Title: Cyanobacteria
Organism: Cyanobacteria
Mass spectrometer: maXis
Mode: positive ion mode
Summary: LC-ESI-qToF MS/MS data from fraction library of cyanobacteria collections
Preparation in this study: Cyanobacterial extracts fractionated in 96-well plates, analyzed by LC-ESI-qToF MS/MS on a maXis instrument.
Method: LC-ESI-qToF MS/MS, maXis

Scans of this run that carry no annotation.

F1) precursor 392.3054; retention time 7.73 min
mz | 122.056 | 123.061 | 152.071 | 153.101 | 164.105 | 177.123 | 178.119 | 192.134 | 206.142 | 220.167 | 221.174 | 222.181 | 229.107 | 236.161 | 237.167 | 238.179 | 249.201 | 250.177 | 251.182 | 254.912 | 264.195 | 275.800 | 278.207 | 290.210 | 374.177 | 374.303 | 375.306 | 376.304
height | 8 | 9 | 8 | 9 | 17 | 9 | 15 | 13 | 15 | 27 | 100 | 32 | 9 | 24 | 9 | 35 | 12 | 59 | 16 | 9 | 14 | 10 | 11 | 25 | 10 | 73 | 23 | 10

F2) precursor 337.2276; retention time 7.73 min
mz | 101.083 | 135.072 | 149.092 | 149.112 | 165.083 | 179.112 | 194.127 | 195.195 | 198.182 | 207.204 | 209.108 | 224.133 | 235.131 | 235.245 | 236.132 | 245.227 | 254.257 | 284.190 | 301.288 | 301.324 | 319.224 | 319.299 | 320.231 | 320.310 | 327.203 | 333.937 | 335.254 | 337.231
height | 6 | 5 | 17 | 7 | 6 | 9 | 9 | 5 | 7 | 6 | 8 | 6 | 100 | 9 | 13 | 6 | 6 | 6 | 10 | 6 | 11 | 17 | 12 | 11 | 6 | 6 | 6 | 55

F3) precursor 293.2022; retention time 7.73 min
mz | 137.057 | 143.048 | 158.963 | 165.119 | 177.125 | 194.126 | 206.917 | 210.056 | 224.944 | 266.149 | 275.199 | 291.123 | 291.159
height | 64 | 100 | 45 | 52 | 77 | 44 | 55 | 56 | 65 | 44 | 72 | 51 | 45

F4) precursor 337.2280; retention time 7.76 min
mz | 93.072 | 95.083 | 97.101 | 133.098 | 137.133 | 140.105 | 142.125 | 151.151 | 163.148 | 169.203 | 175.151 | 184.171 | 194.125 | 195.226 | 205.198 | 219.213 | 229.059 | 231.210 | 235.130 | 236.133 | 295.329 | 301.288 | 302.295 | 319.299 | 320.303 | 321.315 | 335.217 | 335.291
height | 7 | 12 | 12 | 8 | 8 | 7 | 7 | 10 | 7 | 7 | 10 | 7 | 13 | 9 | 7 | 7 | 7 | 8 | 100 | 14 | 7 | 36 | 14 | 64 | 32 | 7 | 14 | 10

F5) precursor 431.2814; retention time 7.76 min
mz | 100.039 | 109.105 | 118.067 | 120.997 | 130.066 | 133.102 | 136.076 | 137.080 | 147.970 | 148.075 | 149.078 | 189.166 | 193.096 | 194.102 | 218.192 | 236.202 | 246.298 | 278.211 | 306.208 | 311.240 | 354.238 | 371.269 | 372.272 | 399.263 | 400.267 | 403.291 | 404.296 | 429.322
height | 15 | 5 | 9 | 5 | 41 | 6 | 8 | 6 | 6 | 56 | 8 | 9 | 39 | 9 | 6 | 13 | 6 | 31 | 9 | 9 | 9 | 100 | 35 | 35 | 19 | 11 | 8 | 8

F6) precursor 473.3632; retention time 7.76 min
mz | 103.053 | 105.068 | 119.084 | 122.097 | 137.094 | 177.974 | 181.097 | 218.149 | 220.126 | 235.131 | 237.204 | 239.120 | 248.169 | 292.265 | 293.268 | 313.278 | 320.260 | 324.289 | 325.294 | 352.281 | 353.280 | 354.284 | 392.318 | 392.346 | 407.245 | 408.290 | 441.342 | 473.368
height | 24 | 41 | 15 | 22 | 20 | 19 | 19 | 14 | 15 | 14 | 16 | 14 | 21 | 35 | 29 | 17 | 19 | 80 | 23 | 100 | 38 | 15 | 28 | 16 | 15 | 15 | 26 | 18

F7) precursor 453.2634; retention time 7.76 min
mz | 120.046 | 130.063 | 130.158 | 131.065 | 133.100 | 141.049 | 148.075 | 149.079 | 186.062 | 208.093 | 212.097 | 219.038 | 244.101 | 259.024 | 266.133 | 267.163 | 279.189 | 284.160 | 302.155 | 385.281 | 385.793 | 386.297 | 407.219 | 407.272 | 408.277 | 420.256 | 422.258 | 436.358
height | 53 | 95 | 28 | 28 | 36 | 26 | 100 | 27 | 26 | 30 | 34 | 33 | 32 | 28 | 32 | 48 | 80 | 53 | 55 | 27 | 30 | 28 | 26 | 53 | 48 | 30 | 27 | 27

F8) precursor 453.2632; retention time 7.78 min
mz | 120.042 | 130.067 | 148.075 | 149.075 | 177.115 | 213.110 | 221.125 | 236.168 | 242.911 | 243.116 | 247.856 | 266.141 | 279.194 | 284.147 | 298.192 | 300.144 | 302.165 | 306.693 | 314.166 | 352.225 | 371.100 | 383.272 | 403.702 | 408.279 | 421.355 | 424.243 | 436.263 | 437.283
height | 26 | 28 | 100 | 46 | 25 | 26 | 25 | 27 | 24 | 27 | 24 | 30 | 55 | 41 | 29 | 25 | 51 | 28 | 26 | 24 | 25 | 24 | 24 | 51 | 24 | 27 | 49 | 31

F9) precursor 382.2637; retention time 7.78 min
mz | 124.048 | 130.078 | 132.924 | 135.076 | 204.113 | 218.087 | 219.099 | 228.156 | 247.198 | 259.127 | 272.072 | 289.218 | 318.236 | 319.039 | 319.943 | 331.273 | 339.181 | 341.176 | 352.274 | 357.125 | 368.238 | 370.215 | 378.254 | 380.301 | 380.394
height | 40 | 35 | 33 | 35 | 31 | 38 | 100 | 31 | 33 | 67 | 36 | 46 | 29 | 32 | 50 | 30 | 74 | 34 | 29 | 33 | 51 | 48 | 29 | 34 | 30

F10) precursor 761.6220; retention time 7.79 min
mz | 150.087 | 178.120 | 221.174 | 236.163 | 250.180 | 262.176 | 263.182 | 374.306 | 392.314 | 393.315 | 394.317
height | 2 | 4 | 6 | 3 | 3 | 20 | 4 | 7 | 100 | 27 | 6

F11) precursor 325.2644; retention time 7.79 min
mz | 105.068 | 123.081 | 139.009 | 139.113 | 143.115 | 154.110 | 165.089 | 191.113 | 199.164 | 199.867 | 200.070 | 211.058 | 219.179 | 226.967 | 254.144 | 264.127 | 270.142 | 286.283 | 286.331 | 293.148 | 294.275 | 295.285 | 304.925 | 307.262 | 316.148 | 322.238 | 322.266 | 323.216
height | 100 | 63 | 93 | 70 | 90 | 70 | 61 | 93 | 77 | 67 | 81 | 72 | 72 | 79 | 68 | 72 | 72 | 84 | 65 | 68 | 79 | 90 | 72 | 67 | 67 | 68 | 53 | 72

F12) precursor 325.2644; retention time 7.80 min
mz | 105.068 | 129.093 | 171.119 | 182.097 | 211.061 | 212.051 | 215.140 | 219.034 | 231.209 | 249.070 | 252.227 | 254.140 | 266.142 | 270.174 | 272.183 | 275.143 | 281.205 | 286.311 | 294.280 | 308.302 | 311.065 | 311.185 | 323.219
height | 29 | 31 | 26 | 32 | 36 | 28 | 33 | 26 | 41 | 32 | 31 | 27 | 25 | 34 | 30 | 30 | 28 | 100 | 74 | 43 | 28 | 25 | 25
